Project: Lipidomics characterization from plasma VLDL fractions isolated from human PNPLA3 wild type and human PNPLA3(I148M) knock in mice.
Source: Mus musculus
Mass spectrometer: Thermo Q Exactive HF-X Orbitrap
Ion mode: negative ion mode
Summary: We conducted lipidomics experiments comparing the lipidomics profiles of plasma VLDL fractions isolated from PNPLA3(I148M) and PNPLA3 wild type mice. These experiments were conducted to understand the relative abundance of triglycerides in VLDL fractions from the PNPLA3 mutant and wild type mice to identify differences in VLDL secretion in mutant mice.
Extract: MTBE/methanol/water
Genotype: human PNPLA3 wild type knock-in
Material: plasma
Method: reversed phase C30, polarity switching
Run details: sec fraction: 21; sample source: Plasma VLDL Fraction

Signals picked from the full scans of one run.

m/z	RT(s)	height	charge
439.889	1075	8.1e4	-
375.164	1075	5.4e4	-
552.943	1076	6.4e4	-
304.914	1076	6.0e4	-
467.948	1077	7.7e4	-
634.882	1077	6.3e4	-
352.854	1078	9.5e4	-
583.530	1078	8.9e4	-
991.903	1078	8.3e4	-
247.983	1078	7.4e4	-
514.921	1078	5.7e4	-
212.911	1079	2.1e5	-
1079.859	1079	1.5e5	1
482.467	1079	8.5e4	-
1029.870	1079	8.4e4	-
315.082	1079	8.1e4	-
259.936	1079	6.7e4	-
701.586	1080	9.3e4	-
536.864	1080	8.3e4	-
482.958	1080	8.3e4	-
692.621	1081	1.7e5	1
760.609	1081	9.4e4	-
413.090	1081	8.3e4	-
568.893	1081	1.0e5	-
238.932	1081	7.8e4	-
386.130	1081	7.6e4	-
652.829	1082	7.1e4	-
232.932	1084	1.0e5	-
554.873	1084	7.4e4	-
540.858	1085	8.8e4	-
397.369	1085	6.4e4	-
248.827	1086	1.2e5	-
235.919	1086	9.3e4	-
250.160	1087	9.7e4	-
550.945	1088	1.0e5	-
230.098	1088	7.9e4	-
427.971	1088	7.9e4	-
602.854	1088	7.7e4	-
203.021	1089	9.2e4	-
248.928	1089	8.6e4	-
556.501	1089	7.4e4	-
483.443	1090	1.0e5	-
300.082	1090	9.3e4	-
425.400	1090	7.9e4	-
208.073	1090	6.7e4	-
666.606	1092	2.0e5	-
731.623	1092	7.5e4	-
656.886	1093	7.3e4	-
301.524	1093	7.1e4	-
238.932	1094	9.4e4	-
315.082	1094	8.2e4	-
244.107	1094	7.3e4	-
247.983	1094	6.8e4	-
304.915	1094	6.3e4	-
743.596	1095	8.7e4	-
525.490	1095	6.5e4	-
427.971	1096	1.0e5	-
358.087	1096	8.8e4	-
540.508	1096	6.2e4	-
590.898	1096	6.2e4	-
292.090	1096	6.1e4	-
510.883	1096	4.9e4	-
552.942	1096	7.6e4	-
259.936	1096	7.4e4	-
219.098	1096	6.6e4	-
384.949	1097	1.5e5	-
550.945	1097	7.6e4	-
793.629	1097	7.3e4	-
313.046	1098	7.5e4	-
236.930	1099	1.3e5	-
500.907	1099	6.6e4	-
642.807	1099	5.1e4	-
337.906	1100	8.6e4	-
719.587	1100	8.1e4	-
306.919	1100	6.1e4	-
428.964	1101	6.4e4	-
250.160	1102	8.9e4	-
325.956	1102	6.5e4	-
212.911	1103	9.0e4	-
273.121	1103	8.6e4	-
496.482	1103	8.2e4	-
219.098	1103	6.9e4	-
762.602	1103	1.1e5	-
362.941	1103	9.6e4	-
640.810	1103	7.0e4	-
399.960	1103	6.8e4	-
361.148	1103	6.5e4	-
427.157	1104	1.1e5	-
457.167	1104	7.6e4	-
484.955	1104	6.7e4	-
213.099	1104	6.3e4	-
540.924	1104	5.7e4	-
249.010	1105	1.7e5	-
249.214	1105	1.1e5	-
208.073	1105	7.3e4	-
743.596	1105	7.3e4	-
249.221	1105	6.6e4	-
304.127	1105	6.3e4	-
356.901	1106	1.8e5	-
225.897	1106	8.9e4	-
